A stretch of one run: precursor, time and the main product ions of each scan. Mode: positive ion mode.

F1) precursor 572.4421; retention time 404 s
[89.058,249] | [113.133,67] | [177.117,103] | [271.144,62] | [287.090,84] | [350.217,62] | [366.791,60] | [388.287,999] | [388.744,69] | [388.786,922] | [389.287,191] | [389.791,134] | [391.294,81] | [392.296,67] | [397.283,84] | [397.809,84] | [399.257,76] | [407.256,134] | [461.270,62] | [509.467,65] | [553.391,93] | [553.438,210] | [554.426,93] | [555.436,96] | [570.365,182] | [570.458,464] | [570.877,229] | [572.438,409]

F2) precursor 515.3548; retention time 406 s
[82.944,35] | [90.062,33] | [99.113,33] | [100.993,33] | [116.055,57] | [121.067,54] | [175.879,33] | [177.018,49] | [243.942,33] | [271.924,37] | [299.179,32] | [308.723,48] | [313.198,51] | [321.830,35] | [364.870,35] | [382.226,37] | [384.249,32] | [391.245,40] | [391.299,32] | [398.344,35] | [416.015,43] | [418.129,37] | [471.333,38] | [476.286,46] | [496.765,59] | [512.427,56] | [513.358,118] | [515.358,999]

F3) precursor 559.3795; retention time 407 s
[81.071,66] | [83.085,80] | [123.119,55] | [133.084,63] | [256.247,52] | [276.151,66] | [337.165,83] | [343.206,44] | [343.242,77] | [368.161,63] | [391.253,52] | [405.887,61] | [449.036,55] | [469.303,72] | [500.179,52] | [503.460,44] | [504.366,44] | [525.274,47] | [526.327,69] | [529.274,50] | [538.391,44] | [556.359,55] | [556.406,44] | [556.440,47] | [557.347,61] | [557.411,61] | [559.377,999]

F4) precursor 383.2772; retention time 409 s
[85.098,33] | [108.092,50] | [111.057,27] | [113.070,36] | [126.054,32] | [127.084,62] | [136.917,25] | [142.080,36] | [143.080,37] | [145.084,30] | [159.046,35] | [168.959,33] | [184.985,23] | [188.144,32] | [226.166,23] | [229.192,36] | [271.266,29] | [282.278,40] | [287.126,33] | [322.947,36] | [342.326,29] | [364.268,48] | [365.186,26] | [367.292,26] | [381.228,39] | [381.295,32] | [381.342,49] | [383.275,999]

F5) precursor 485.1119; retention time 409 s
[89.059,76] | [133.085,40] | [139.149,58] | [169.056,36] | [217.114,33] | [221.093,39] | [224.055,33] | [228.044,36] | [276.164,44] | [283.184,54] | [287.179,44] | [299.051,35] | [357.080,38] | [434.423,44] | [437.745,44] | [453.176,50] | [465.380,115] | [467.310,40] | [469.287,43] | [482.317,390] | [482.373,47] | [482.414,71] | [482.806,49] | [482.839,57] | [483.237,61] | [483.312,76] | [483.370,86] | [485.115,999]

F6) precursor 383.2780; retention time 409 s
[83.047,58] | [83.084,46] | [127.088,83] | [129.069,51] | [130.099,44] | [144.082,69] | [162.073,49] | [220.978,39] | [223.135,42] | [227.142,46] | [231.151,65] | [245.067,53] | [246.134,42] | [263.146,74] | [267.052,46] | [272.035,49] | [298.107,51] | [307.115,39] | [313.204,42] | [343.182,62] | [383.273,999]

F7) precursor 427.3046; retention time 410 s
[81.076,50] | [163.026,33] | [167.020,38] | [217.105,39] | [221.149,34] | [239.104,53] | [257.158,36] | [282.273,48] | [283.177,38] | [305.199,31] | [309.047,30] | [310.317,150] | [311.284,41] | [320.942,31] | [325.015,33] | [329.042,42] | [354.758,56] | [367.325,38] | [381.764,30] | [385.235,48] | [391.303,34] | [398.303,39] | [402.730,44] | [409.323,36] | [411.362,41] | [416.725,44] | [425.419,30] | [427.306,999]

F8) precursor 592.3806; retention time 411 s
[95.096,56] | [127.075,64] | [127.110,56] | [155.099,67] | [192.111,54] | [256.063,77] | [301.224,51] | [323.264,80] | [327.198,54] | [330.718,64] | [335.037,59] | [338.214,62] | [358.061,56] | [405.226,74] | [413.474,82] | [415.358,62] | [425.791,49] | [481.272,49] | [516.831,64] | [537.213,51] | [547.562,87] | [576.446,67] | [581.365,62] | [589.368,82] | [589.418,614] | [590.422,134] | [590.516,62] | [592.376,999]

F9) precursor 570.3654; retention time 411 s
[113.131,68] | [127.149,88] | [133.092,121] | [146.087,97] | [177.114,124] | [191.022,65] | [199.145,62] | [221.146,85] | [222.910,59] | [293.135,71] | [303.973,59] | [320.151,53] | [324.657,106] | [339.197,59] | [345.000,56] | [391.296,59] | [419.350,62] | [443.249,74] | [461.024,56] | [491.307,59] | [528.444,112] | [551.028,59] | [559.368,59] | [559.903,71] | [567.409,59] | [568.036,53] | [568.380,127] | [570.366,999]

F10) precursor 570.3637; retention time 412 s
[90.060,35] | [177.014,47] | [177.107,29] | [189.007,43] | [208.103,34] | [217.111,47] | [222.145,48] | [245.915,34] | [258.942,39] | [285.181,35] | [290.278,26] | [302.870,34] | [327.088,31] | [333.198,32] | [337.278,34] | [371.229,26] | [390.311,27] | [405.137,48] | [431.094,29] | [475.352,32] | [486.895,45] | [551.398,29] | [564.638,35] | [566.925,37] | [567.351,32] | [567.418,39] | [568.381,79] | [570.371,999]

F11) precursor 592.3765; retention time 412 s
[119.073,56] | [158.015,59] | [177.117,59] | [196.054,61] | [213.107,61] | [252.962,56] | [256.235,61] | [259.183,98] | [267.160,64] | [276.164,89] | [287.161,67] | [317.253,56] | [409.195,70] | [409.354,61] | [428.691,59] | [503.428,59] | [550.164,89] | [575.457,67] | [579.061,81] | [589.282,78] | [589.336,59] | [589.381,254] | [589.428,435] | [589.912,84] | [590.402,167] | [590.432,145] | [590.494,67] | [592.384,999]

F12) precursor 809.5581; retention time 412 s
[89.063,76] | [221.143,55] | [296.082,73] | [341.304,55] | [350.161,61] | [351.176,64] | [386.961,52] | [391.290,70] | [407.260,50] | [433.281,58] | [445.204,58] | [459.288,73] | [465.287,67] | [476.857,50] | [519.309,61] | [536.161,58] | [586.374,67] | [629.427,64] | [640.976,55] | [645.350,87] | [688.489,84] | [689.314,64] | [693.274,50] | [724.685,55] | [777.134,58] | [805.620,96] | [807.510,84] | [809.553,999]

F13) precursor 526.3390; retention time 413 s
[89.061,72] | [131.072,36] | [133.080,74] | [159.042,26] | [166.086,37] | [175.097,38] | [177.115,53] | [190.119,45] | [195.063,36] | [210.117,53] | [224.901,42] | [227.167,38] | [270.180,38] | [292.998,27] | [310.303,34] | [311.317,36] | [324.141,30] | [347.690,37] | [371.362,63] | [456.318,34] | [463.235,27] | [479.228,36] | [502.099,53] | [515.317,37] | [515.851,43] | [523.857,31] | [524.454,57] | [526.342,999]

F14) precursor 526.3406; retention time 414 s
[85.090,31] | [101.032,32] | [113.136,32] | [133.085,73] | [141.165,31] | [146.104,33] | [155.171,35] | [166.089,32] | [175.096,41] | [177.110,73] | [198.947,33] | [205.969,38] | [221.138,49] | [227.042,32] | [232.131,36] | [241.251,31] | [261.133,33] | [303.139,38] | [310.311,91] | [310.345,37] | [330.231,49] | [435.240,48] | [446.260,41] | [523.330,37] | [524.333,44] | [524.367,35] | [524.828,45] | [526.338,999]

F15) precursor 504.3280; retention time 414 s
[89.054,35] | [90.063,25] | [98.063,42] | [117.997,23] | [133.083,64] | [175.121,32] | [177.112,23] | [199.119,29] | [235.086,34] | [254.139,41] | [267.207,28] | [313.248,29] | [333.209,47] | [352.246,41] | [372.132,37] | [385.228,34] | [395.229,42] | [406.379,25] | [413.972,28] | [436.456,41] | [459.283,32] | [493.831,29] | [501.277,28] | [501.348,28] | [501.408,28] | [501.845,54] | [502.378,66] | [504.326,999]

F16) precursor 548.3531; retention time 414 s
[89.060,44] | [177.081,36] | [177.111,47] | [185.011,38] | [254.138,36] | [263.238,44] | [270.308,35] | [280.833,45] | [290.138,51] | [293.216,53] | [296.344,47] | [299.244,56] | [374.999,38] | [393.978,35] | [399.003,35] | [404.236,40] | [504.332,44] | [529.396,47] | [537.351,44] | [540.545,53] | [545.067,40] | [545.346,84] | [545.401,209] | [545.513,47] | [546.397,211] | [546.473,53] | [546.617,47] | [548.352,999]

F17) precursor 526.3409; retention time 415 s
[89.059,33] | [133.081,37] | [143.109,30] | [144.076,24] | [162.090,26] | [166.091,36] | [177.088,28] | [177.114,29] | [188.094,33] | [221.138,46] | [232.125,38] | [248.076,46] | [270.318,33] | [271.085,27] | [353.230,24] | [369.935,39] | [398.294,24] | [412.170,31] | [445.294,37] | [462.266,29] | [497.234,29] | [504.841,41] | [523.329,88] | [523.429,24] | [523.643,35] | [524.358,51] | [524.460,31] | [526.341,999]

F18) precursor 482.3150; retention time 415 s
[85.101,39] | [89.059,62] | [97.099,33] | [102.066,40] | [117.088,55] | [124.080,39] | [125.137,42] | [133.088,88] | [145.101,39] | [155.103,52] | [168.115,55] | [177.020,40] | [177.112,59] | [210.111,40] | [223.059,35] | [224.876,32] | [243.148,43] | [244.047,39] | [279.289,33] | [283.176,65] | [286.206,32] | [357.231,36] | [373.223,45] | [384.745,46] | [421.336,36] | [464.431,46] | [479.309,64] | [482.315,999]

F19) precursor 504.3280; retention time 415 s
[116.988,20] | [124.076,21] | [155.099,25] | [166.086,36] | [177.112,76] | [210.116,46] | [277.215,27] | [298.107,20] | [306.146,30] | [308.236,25] | [319.981,24] | [336.080,20] | [337.189,22] | [377.214,27] | [395.209,22] | [395.711,25] | [395.752,27] | [426.181,24] | [449.287,21] | [486.397,27] | [501.288,28] | [501.337,95] | [501.377,60] | [501.408,61] | [501.842,42] | [502.344,30] | [502.369,22] | [504.328,999]

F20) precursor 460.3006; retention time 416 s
[89.059,41] | [90.071,10] | [102.067,11] | [111.076,9] | [133.087,61] | [136.125,12] | [155.099,19] | [163.043,9] | [163.100,10] | [168.114,13] | [170.108,11] | [177.111,13] | [178.115,9] | [179.120,9] | [203.149,9] | [221.137,24] | [236.209,9] | [319.272,9] | [351.199,18] | [393.690,12] | [430.311,11] | [441.336,9] | [457.294,36] | [457.352,38] | [457.794,28] | [458.293,12] | [458.335,28] | [460.302,999]

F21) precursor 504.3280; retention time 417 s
[87.046,56] | [89.058,32] | [103.036,53] | [144.074,117] | [177.119,48] | [199.096,46] | [251.080,41] | [257.030,32] | [282.281,46] | [319.224,34] | [325.234,44] | [389.248,31] | [433.202,31] | [447.299,65] | [449.514,36] | [456.186,34] | [465.233,34] | [465.330,32] | [472.326,36] | [479.300,36] | [485.399,39] | [494.341,56] | [501.270,39] | [501.364,266] | [501.835,77] | [502.356,34] | [502.388,61] | [504.328,999]

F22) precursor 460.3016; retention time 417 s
[85.099,32] | [89.056,28] | [102.068,12] | [127.149,15] | [133.083,48] | [153.093,8] | [155.098,26] | [166.093,11] | [168.106,9] | [177.113,49] | [191.150,9] | [196.982,13] | [197.014,9] | [236.094,12] | [244.151,11] | [263.229,11] | [330.252,10] | [350.182,9] | [351.195,30] | [401.231,9] | [449.814,11] | [457.310,45] | [457.351,39] | [457.798,35] | [458.269,9] | [458.318,27] | [458.350,22] | [460.301,999]

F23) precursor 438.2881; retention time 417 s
[83.086,18] | [89.058,17] | [96.090,16] | [100.119,20] | [115.077,20] | [127.144,23] | [133.084,33] | [143.068,23] | [145.016,18] | [147.120,23] | [155.098,31] | [157.089,21] | [177.112,28] | [207.047,26] | [221.138,22] | [285.278,16] | [291.113,16] | [291.213,21] | [297.237,23] | [350.038,17] | [357.226,20] | [397.313,17] | [406.275,16] | [421.318,18] | [435.283,36] | [435.800,28] | [436.355,26] | [438.288,999]

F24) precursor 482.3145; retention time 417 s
[89.058,34] | [131.075,24] | [143.003,23] | [147.126,25] | [151.144,30] | [161.067,37] | [171.117,26] | [181.036,31] | [199.111,28] | [210.118,37] | [305.705,46] | [311.324,25] | [314.216,24] | [316.340,26] | [326.320,26] | [339.286,23] | [351.115,26] | [353.250,23] | [354.177,25] | [384.305,24] | [395.257,34] | [415.993,27] | [416.068,23] | [458.294,34] | [471.320,49] | [479.249,24] | [479.809,27] | [482.316,999]

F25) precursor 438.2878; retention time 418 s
[83.093,10] | [89.060,40] | [102.064,20] | [124.082,9] | [133.085,42] | [145.099,11] | [155.100,10] | [164.103,18] | [166.091,8] | [175.096,10] | [177.116,18] | [199.121,9] | [210.126,11] | [221.143,8] | [234.895,10] | [295.135,8] | [310.273,8] | [321.130,9] | [371.205,11] | [375.207,11] | [377.189,11] | [413.766,10] | [435.273,10] | [435.351,29] | [435.445,11] | [435.786,30] | [436.362,25] | [438.287,999]

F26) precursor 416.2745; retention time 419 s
[80.055,41] | [85.102,97] | [89.059,100] | [99.077,41] | [117.075,54] | [129.103,78] | [130.088,86] | [133.085,86] | [141.065,37] | [147.110,44] | [149.134,44] | [177.112,44] | [271.176,51] | [275.169,41] | [282.269,46] | [310.180,33] | [310.314,40] | [311.315,84] | [331.217,65] | [354.358,54] | [371.336,40] | [404.325,46] | [409.193,43] | [413.769,95] | [414.286,71] | [414.337,89] | [414.390,48] | [416.274,999]

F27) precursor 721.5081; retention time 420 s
[590.452,6] | [721.507,999]

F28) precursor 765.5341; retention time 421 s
[184.073,5] | [435.359,6] | [765.533,999]

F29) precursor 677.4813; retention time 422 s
[677.482,999]

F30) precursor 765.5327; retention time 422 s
[435.354,7] | [765.534,999]

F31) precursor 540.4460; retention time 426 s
[89.058,190] | [90.064,78] | [91.074,48] | [107.066,45] | [117.089,42] | [127.148,42] | [133.085,387] | [155.178,40] | [177.112,290] | [205.143,40] | [221.140,146] | [241.253,60] | [242.252,44] | [265.165,111] | [285.276,133] | [321.151,47] | [327.204,111] | [329.307,72] | [330.309,51] | [479.391,103] | [480.403,75] | [523.421,999] | [524.428,323] | [524.473,64] | [525.430,166] | [537.400,67] | [538.453,183] | [540.449,799]

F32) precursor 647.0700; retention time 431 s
[111.118,55] | [113.080,51] | [133.081,36] | [184.072,93] | [194.158,33] | [203.025,37] | [221.117,50] | [279.817,36] | [320.656,39] | [330.217,46] | [344.254,40] | [357.338,37] | [388.285,52] | [469.349,44] | [511.209,37] | [571.165,37] | [598.890,60] | [607.783,55] | [610.925,35] | [617.901,40] | [630.055,52] | [639.768,59] | [643.556,55] | [644.009,155] | [645.034,72] | [645.427,93] | [645.475,66] | [647.068,999]

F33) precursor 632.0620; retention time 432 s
[89.061,156] | [113.059,47] | [124.085,52] | [133.078,73] | [177.102,44] | [183.210,50] | [188.103,52] | [207.104,57] | [215.128,49] | [289.184,49] | [291.166,44] | [333.187,54] | [339.886,71] | [367.269,52] | [377.214,57] | [382.924,45] | [457.310,47] | [536.288,45] | [623.068,52] | [625.073,78] | [625.393,62] | [629.080,54] | [629.257,42] | [629.907,71] | [630.039,57] | [630.401,52] | [630.445,47] | [632.058,999]

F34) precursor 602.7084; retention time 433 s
[83.076,62] | [89.062,51] | [124.080,60] | [144.077,85] | [146.094,90] | [149.079,43] | [179.007,50] | [181.080,43] | [210.113,60] | [232.129,76] | [243.809,55] | [254.141,73] | [256.175,62] | [289.165,82] | [300.743,59] | [312.336,50] | [317.282,41] | [411.940,53] | [555.470,44] | [563.977,51] | [595.120,41] | [595.331,44] | [596.070,64] | [599.432,87] | [601.048,161] | [602.710,999]

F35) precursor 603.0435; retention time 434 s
[85.101,48] | [124.078,29] | [144.077,66] | [146.094,50] | [177.110,45] | [178.113,28] | [188.114,45] | [210.122,56] | [232.139,27] | [273.161,29] | [294.832,27] | [298.162,29] | [308.186,28] | [318.227,26] | [344.758,37] | [552.328,29] | [595.380,25] | [600.417,56] | [600.704,29] | [601.050,101] | [601.360,95] | [601.426,68] | [603.045,999]

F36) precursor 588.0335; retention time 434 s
[85.101,57] | [102.068,35] | [133.085,96] | [155.092,33] | [201.159,37] | [209.108,30] | [239.145,31] | [250.223,41] | [250.798,37] | [254.143,35] | [309.174,35] | [319.191,30] | [343.246,42] | [344.250,67] | [344.764,37] | [363.269,45] | [415.426,39] | [419.227,31] | [489.414,33] | [549.394,41] | [581.036,47] | [584.729,30] | [585.505,58] | [586.026,95] | [586.353,72] | [586.391,40] | [588.034,999]

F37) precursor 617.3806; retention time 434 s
[204.977,172] | [212.917,145] | [227.924,170] | [243.938,93] | [245.936,409] | [247.937,158] | [248.915,145] | [265.945,118] | [267.940,175] | [274.926,128] | [287.943,135] | [289.941,197] | [290.928,99] | [309.946,136] | [311.946,93] | [329.955,115] | [331.959,215] | [351.953,121] | [373.962,125] | [393.966,253] | [411.978,108] | [413.979,153] | [455.990,103] | [475.986,172] | [477.992,107] | [540.007,634] | [615.706,108] | [617.386,999]

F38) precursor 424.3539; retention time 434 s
[96.088,49] | [113.069,54] | [131.101,40] | [137.128,81] | [141.011,40] | [141.064,264] | [143.067,38] | [158.092,974] | [159.090,45] | [160.106,49] | [219.055,49] | [235.166,36] | [263.079,36] | [263.103,49] | [267.279,58] | [283.264,85] | [288.012,45] | [288.929,60] | [310.305,47] | [316.944,54] | [326.220,45] | [343.225,52] | [396.372,63] | [397.355,85] | [400.367,45] | [422.276,40] | [424.357,999]

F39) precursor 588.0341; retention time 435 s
[80.054,45] | [89.060,69] | [133.089,59] | [134.088,37] | [137.099,48] | [166.096,38] | [188.104,66] | [189.100,37] | [192.102,41] | [196.086,43] | [207.790,41] | [210.120,113] | [221.136,35] | [254.139,64] | [275.147,42] | [371.106,35] | [463.251,63] | [495.671,36] | [504.080,41] | [505.964,38] | [506.600,63] | [507.273,36] | [542.179,38] | [581.390,42] | [584.873,68] | [586.030,74] | [586.365,80] | [588.033,999]

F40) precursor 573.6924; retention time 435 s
[89.058,236] | [99.113,64] | [133.089,104] | [144.073,81] | [152.051,58] | [166.086,84] | [187.091,61] | [188.092,81] | [207.791,79] | [265.145,99] | [280.174,71] | [287.150,64] | [317.156,61] | [322.733,58] | [355.224,64] | [413.298,81] | [419.223,81] | [518.384,86] | [526.290,61] | [564.856,64] | [571.401,114] | [571.695,81] | [571.880,84] | [573.696,999]

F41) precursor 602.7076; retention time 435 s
[133.084,149] | [142.098,39] | [144.076,88] | [188.104,86] | [193.112,50] | [212.145,42] | [223.158,40] | [229.148,42] | [233.080,46] | [273.184,40] | [276.156,38] | [277.099,47] | [300.228,61] | [300.735,47] | [353.199,44] | [365.269,39] | [375.205,46] | [384.252,68] | [463.223,39] | [582.326,57] | [585.409,53] | [588.039,47] | [599.401,53] | [599.641,39] | [601.037,40] | [602.708,999]

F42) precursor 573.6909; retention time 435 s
[87.042,25] | [89.063,64] | [90.062,23] | [99.121,25] | [107.048,26] | [125.026,24] | [133.085,41] | [177.106,36] | [207.809,26] | [215.053,24] | [254.137,36] | [254.161,26] | [287.832,23] | [333.183,24] | [340.237,34] | [354.193,24] | [377.212,31] | [421.247,34] | [433.824,26] | [479.218,25] | [553.336,34] | [566.021,36] | [566.688,25] | [571.348,57] | [571.647,30] | [571.715,70] | [572.025,26] | [573.694,999]

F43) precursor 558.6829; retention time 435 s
[89.059,111] | [122.103,31] | [133.085,69] | [144.078,57] | [155.104,67] | [166.089,85] | [188.103,86] | [198.930,34] | [199.209,34] | [279.115,30] | [300.724,31] | [321.086,33] | [322.238,50] | [363.200,30] | [366.778,38] | [383.919,35] | [420.238,33] | [501.285,34] | [503.282,33] | [525.349,33] | [551.298,37] | [555.385,59] | [556.421,34] | [556.689,31] | [557.019,85] | [558.683,999]

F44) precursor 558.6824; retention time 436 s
[89.057,28] | [124.081,34] | [133.087,74] | [164.099,18] | [166.092,71] | [177.114,37] | [188.105,42] | [210.117,30] | [219.122,19] | [221.140,25] | [232.129,85] | [233.110,18] | [243.144,18] | [289.162,20] | [333.194,18] | [353.404,19] | [368.209,19] | [398.929,19] | [399.269,30] | [421.240,32] | [549.423,18] | [550.882,19] | [551.668,19] | [555.383,52] | [556.406,20] | [556.683,54] | [557.032,53] | [558.683,999]

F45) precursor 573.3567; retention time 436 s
[133.085,172] | [155.100,43] | [166.089,125] | [188.099,85] | [279.821,71] | [296.228,42] | [298.169,42] | [377.224,48] | [385.258,42] | [491.292,46] | [558.679,48] | [559.005,69] | [564.634,78] | [566.190,49] | [567.323,51] | [570.014,43] | [571.341,125] | [573.357,999]

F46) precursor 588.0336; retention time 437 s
[109.100,29] | [175.128,32] | [188.105,36] | [205.124,34] | [207.055,38] | [227.035,30] | [247.037,35] | [254.141,57] | [259.173,32] | [288.725,44] | [300.248,38] | [322.194,29] | [333.186,53] | [391.289,32] | [420.164,38] | [491.271,34] | [498.348,30] | [508.870,29] | [537.275,29] | [555.714,58] | [563.155,29] | [563.900,35] | [572.380,39] | [572.427,30] | [585.367,30] | [585.674,38] | [586.361,35] | [588.033,999]

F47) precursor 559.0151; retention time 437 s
[89.060,130] | [133.086,61] | [144.076,85] | [162.103,42] | [177.112,62] | [190.122,39] | [199.127,64] | [210.117,46] | [232.123,67] | [265.179,51] | [279.814,39] | [322.247,40] | [367.932,42] | [371.216,46] | [444.322,42] | [457.200,45] | [463.246,43] | [481.276,39] | [529.360,40] | [539.647,39] | [544.007,64] | [555.858,42] | [556.682,106] | [557.358,61] | [557.414,90] | [559.017,999]

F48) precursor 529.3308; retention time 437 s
[89.061,91] | [124.077,47] | [133.086,69] | [144.077,183] | [146.093,70] | [155.101,51] | [166.089,40] | [167.093,46] | [173.960,36] | [177.115,134] | [186.118,43] | [188.125,67] | [221.116,42] | [229.126,36] | [232.131,185] | [233.112,52] | [298.134,39] | [298.679,56] | [305.167,55] | [313.315,39] | [322.253,65] | [338.863,46] | [344.259,35] | [377.227,62] | [503.311,54] | [527.220,47] | [527.333,40] | [529.330,999]

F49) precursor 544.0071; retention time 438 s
[80.053,31] | [89.058,43] | [133.087,47] | [134.096,30] | [155.097,33] | [166.087,29] | [177.110,51] | [188.104,92] | [210.118,68] | [232.128,52] | [254.142,67] | [287.165,36] | [308.225,39] | [331.165,35] | [351.265,32] | [378.203,31] | [390.319,34] | [414.757,35] | [437.228,31] | [461.921,32] | [487.330,31] | [501.761,36] | [511.985,36] | [540.858,67] | [541.403,30] | [541.459,38] | [542.341,47] | [544.006,999]

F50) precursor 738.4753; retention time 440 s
[89.059,19] | [111.137,10] | [133.085,29] | [144.074,18] | [155.096,9] | [177.114,23] | [221.133,19] | [243.160,13] | [283.238,9] | [283.265,23] | [287.176,9] | [313.309,11] | [369.297,11] | [397.231,10] | [419.227,9] | [420.309,17] | [459.381,9] | [544.036,10] | [727.172,10] | [727.476,16] | [735.470,21] | [735.523,43] | [735.997,71] | [736.504,70] | [738.474,999]

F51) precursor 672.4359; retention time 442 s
[89.061,8] | [133.086,45] | [141.160,7] | [155.099,15] | [166.092,11] | [177.111,21] | [190.116,17] | [199.124,26] | [221.140,17] | [243.150,8] | [265.162,11] | [283.266,17] | [285.266,10] | [287.181,13] | [334.180,7] | [357.338,15] | [419.219,17] | [419.334,13] | [515.365,7] | [549.819,12] | [595.499,9] | [653.483,9] | [661.442,17] | [669.446,11] | [669.963,73] | [670.451,34] | [670.514,10] | [672.436,999]
